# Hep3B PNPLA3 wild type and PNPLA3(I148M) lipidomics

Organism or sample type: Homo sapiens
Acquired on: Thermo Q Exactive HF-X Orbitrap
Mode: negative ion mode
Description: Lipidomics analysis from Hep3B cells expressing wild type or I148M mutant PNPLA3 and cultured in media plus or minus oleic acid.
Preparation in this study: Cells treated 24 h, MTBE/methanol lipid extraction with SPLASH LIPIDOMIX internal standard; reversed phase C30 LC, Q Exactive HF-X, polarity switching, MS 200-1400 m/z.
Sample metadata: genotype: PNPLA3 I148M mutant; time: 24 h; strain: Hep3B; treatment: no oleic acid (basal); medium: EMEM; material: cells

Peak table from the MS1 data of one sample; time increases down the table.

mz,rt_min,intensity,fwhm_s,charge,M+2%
749.5973,9.23,2.1e5,36,-,-
852.4559,9.23,9.9e4,14,-,-
784.5196,9.23,9.0e4,14,-,-
728.6030,9.23,6.5e4,14,-,-
682.6190,9.23,5.0e4,19,-,-
802.4647,9.24,1.4e5,6,1,-
383.3531,9.24,5.4e4,35,-,-
280.9829,9.26,5.2e4,27,-,-
210.8836,9.26,4.2e4,14,-,-
737.5781,9.26,3.9e4,4,-,-
716.5318,9.27,1.7e5,9,1,-
794.5553,9.27,1.3e5,12,-,-
718.4678,9.27,6.8e4,16,-,-
285.2069,9.27,5.3e4,16,-,-
462.3225,9.27,5.0e4,8,-,-
719.4953,9.27,3.9e4,5,-,-
844.5705,9.29,6.0e4,12,-,-
898.5608,9.30,3.8e5,10,1,22
657.4983,9.30,8.7e4,7,-,-
868.5703,9.30,8.2e4,17,1,-
917.5360,9.30,7.4e4,10,-,-
846.4991,9.30,6.5e4,7,-,-
1449.0635,9.30,5.1e4,4,-,-
486.9974,9.30,4.7e4,10,-,-
378.9185,9.30,4.6e4,8,-,-
678.4714,9.32,9.9e4,7,-,-
1426.0115,9.32,6.8e4,6,-,-
731.4865,9.33,8.5e4,11,-,-
590.4196,9.33,6.5e4,9,-,-
559.4002,9.33,5.5e4,7,-,-
1014.4462,9.33,5.4e4,23,-,-
314.1121,9.33,5.1e4,24,-,-
1054.6532,9.35,2.5e5,8,1,26
634.4451,9.35,1.7e5,9,1,-
916.5327,9.35,8.8e4,14,-,-
816.5431,9.35,4.3e4,6,-,-
952.4762,9.36,1.0e5,18,1,-
312.1720,9.36,4.7e4,12,-,-
756.4823,9.38,1.1e5,9,1,-
946.4590,9.38,8.0e4,22,-,-
788.5257,9.38,5.5e4,8,-,-
742.5831,9.38,5.5e4,17,-,-
356.1437,9.38,5.2e4,25,-,-
884.4883,9.39,1.9e5,17,1,-
831.5035,9.39,9.5e4,6,-,-
1452.0269,9.39,8.4e4,15,1,-
839.5050,9.39,5.5e4,26,-,-
1287.7424,9.41,1.2e5,6,1,-
748.5925,9.41,1.2e5,17,-,-
765.5034,9.41,4.9e4,16,-,-
879.4748,9.41,4.8e4,14,-,-
815.5635,9.41,4.5e4,7,-,-
227.0922,9.41,4.0e4,7,-,-
949.5079,9.42,1.4e5,7,1,-
813.5455,9.42,8.1e4,12,-,-
748.1381,9.42,6.2e4,17,-,-
277.1444,9.42,3.8e4,14,-,-
828.4796,9.44,3.2e5,7,1,22
896.4672,9.44,1.0e5,7,1,-
924.5766,9.44,8.5e4,11,1,-
344.9790,9.44,7.7e4,52,-,-
918.5466,9.44,6.9e4,22,-,-
1241.7371,9.44,6.2e4,6,1,-
878.4709,9.45,9.4e4,19,-,-
1464.0080,9.45,7.0e4,10,1,-
1502.0427,9.45,5.9e4,9,1,-
748.5772,9.47,9.3e4,15,-,-
728.4496,9.47,5.5e4,6,-,-
754.5050,9.48,1.4e5,6,1,-
207.0883,9.48,7.0e4,29,-,-
742.5492,9.50,3.9e5,11,1,-
866.5163,9.50,2.1e5,10,1,-
871.5492,9.50,6.4e4,11,-,-
975.5228,9.50,5.9e4,5,-,-
1020.4628,9.50,5.4e4,19,-,-
744.4854,9.50,4.8e4,19,-,-
796.6375,9.50,4.4e4,3,-,-
786.5320,9.51,1.4e5,14,1,-
934.5034,9.51,9.2e4,7,-,-
838.5508,9.51,8.4e4,17,-,-
369.3374,9.51,7.9e4,10,-,-
1478.0407,9.52,7.2e4,11,1,-
791.6131,9.52,6.2e4,8,-,-
316.9477,9.54,4.6e4,29,-,-
1528.0556,9.54,4.2e4,8,-,-
680.4662,9.56,1.0e5,7,-,-
978.4919,9.56,7.7e4,15,-,-
775.4897,9.56,5.0e4,9,-,-
1040.4601,9.56,3.9e4,5,-,-
652.4558,9.57,1.8e5,11,1,-
241.9960,9.57,1.1e5,36,-,-
608.4510,9.57,9.2e4,6,-,-
540.4634,9.57,6.1e4,8,-,-
384.9351,9.57,3.9e4,8,-,-
876.5667,9.59,7.2e4,15,-,-
874.4846,9.59,6.0e4,7,-,-
783.5012,9.59,5.7e4,13,-,-
843.5201,9.60,2.6e5,21,-,-
721.5509,9.60,2.4e5,11,1,-
748.6154,9.60,5.7e4,6,-,-
706.4667,9.60,5.5e4,8,-,-
778.4645,9.62,1.6e5,6,1,-
890.4479,9.62,6.7e4,8,-,-
716.5150,9.62,4.9e4,16,-,-
632.3928,9.62,4.2e4,5,-,-
847.5472,9.63,5.9e4,16,-,-
483.4418,9.63,5.5e4,22,-,-
897.4698,9.63,5.0e4,5,-,-
211.0972,9.63,4.5e4,18,-,-
666.4924,9.63,4.5e4,5,-,-
846.4528,9.63,4.3e4,7,-,-
910.5039,9.65,1.4e5,16,1,-
774.6121,9.65,9.2e4,14,-,-
1504.0545,9.65,7.2e4,14,-,-
892.6018,9.65,6.5e4,14,-,-
904.4874,9.65,6.5e4,21,-,-
730.5032,9.65,5.2e4,9,-,-
901.5074,9.65,4.4e4,6,-,-
768.2858,9.65,4.3e4,13,-,-
796.5223,9.66,2.6e5,6,-,-
774.9229,9.66,4.7e4,11,-,-
960.5199,9.68,7.0e4,10,1,-
239.0923,9.68,4.9e4,7,-,-
892.5319,9.69,2.2e5,13,1,-
972.4742,9.69,5.0e4,7,-,-
297.2435,9.69,4.0e4,23,-,-
295.2276,9.69,3.8e4,5,-,-
715.5118,9.71,1.9e5,16,-,-
280.9830,9.71,5.7e4,23,-,-
540.3880,9.71,5.6e4,5,-,-
329.2334,9.71,4.7e4,19,-,-
951.2356,9.72,1.3e5,7,1,101
223.0280,9.72,6.5e4,11,-,-
269.2122,9.72,4.3e4,22,-,-
854.4959,9.74,9.4e4,10,-,-
474.2857,9.74,6.5e4,10,-,-
302.8313,9.74,6.2e4,25,-,-
573.4159,9.75,1.5e5,9,1,-
1038.6579,9.75,6.9e4,6,-,-
993.4931,9.76,1.8e5,6,-,-
1587.0472,9.76,1.0e5,6,1,-
482.3357,9.76,6.8e4,22,-,-
796.6360,9.76,4.6e4,8,-,-
872.4668,9.78,1.7e5,8,1,-
1225.7423,9.78,1.7e5,13,1,-
742.6321,9.78,1.3e5,20,1,-
1595.0155,9.78,1.2e5,5,1,-
681.6153,9.78,9.9e4,7,-,-
987.4762,9.78,7.3e4,6,-,-
214.3799,9.78,6.8e4,4,-,-
1425.0447,9.78,6.7e4,4,-,-
934.4366,9.78,6.2e4,7,-,-
473.2824,9.80,1.6e5,13,-,-
1339.7351,9.80,1.2e5,8,1,-
1466.0226,9.80,8.3e4,9,1,-
839.6189,9.80,7.5e4,23,-,-
742.3516,9.80,7.1e4,4,-,-
732.5214,9.80,7.1e4,8,-,-
227.0922,9.80,7.0e4,21,-,-
736.1266,9.80,6.8e4,5,-,-
842.5564,9.80,5.5e4,14,-,-
233.9303,9.80,5.5e4,24,-,-
748.6181,9.80,4.7e4,12,-,-
231.9313,9.81,3.1e5,109,-,-
794.5547,9.81,1.9e5,10,-,-
214.4749,9.81,1.6e5,11,-,-
866.4508,9.81,1.6e5,7,-,-
737.5752,9.81,1.2e5,11,-,-
210.8837,9.81,9.7e4,9,-,-
1621.0295,9.81,7.9e4,5,1,-
409.3112,9.81,6.6e4,29,-,-
236.1052,9.81,6.1e4,34,-,-
299.2592,9.81,5.2e4,15,-,-
859.5867,9.82,2.2e5,16,-,-
728.6033,9.82,7.7e4,25,-,-
910.5045,9.82,7.7e4,13,-,-
220.8840,9.82,4.1e4,5,-,-
900.5765,9.84,3.2e5,13,1,20
889.5197,9.84,8.0e4,6,-,-
1613.0615,9.84,7.4e4,6,1,-
861.5926,9.84,6.4e4,14,-,-
764.6063,9.85,5.7e4,17,-,-
236.9298,9.85,3.9e4,13,-,-
1019.5091,9.87,1.7e5,8,1,-
1768.0716,9.87,6.8e4,5,1,-
830.5958,9.87,6.3e4,16,-,-
219.8782,9.87,5.3e4,24,-,-
875.9294,9.87,5.2e4,8,-,-
398.3720,9.87,4.7e4,18,-,-
269.2124,9.87,4.3e4,12,-,-
868.5325,9.88,2.1e5,14,1,-
1087.4941,9.88,8.1e4,6,-,-
454.4347,9.88,3.9e4,4,-,-
1013.4925,9.90,9.4e4,7,1,-
741.5272,9.90,7.0e4,13,-,-
297.2436,9.90,5.1e4,12,-,-
203.0597,9.90,4.7e4,13,-,-
860.5904,9.91,1.3e5,21,-,-
936.5191,9.91,6.9e4,13,1,-
311.2227,9.91,4.0e4,4,-,-
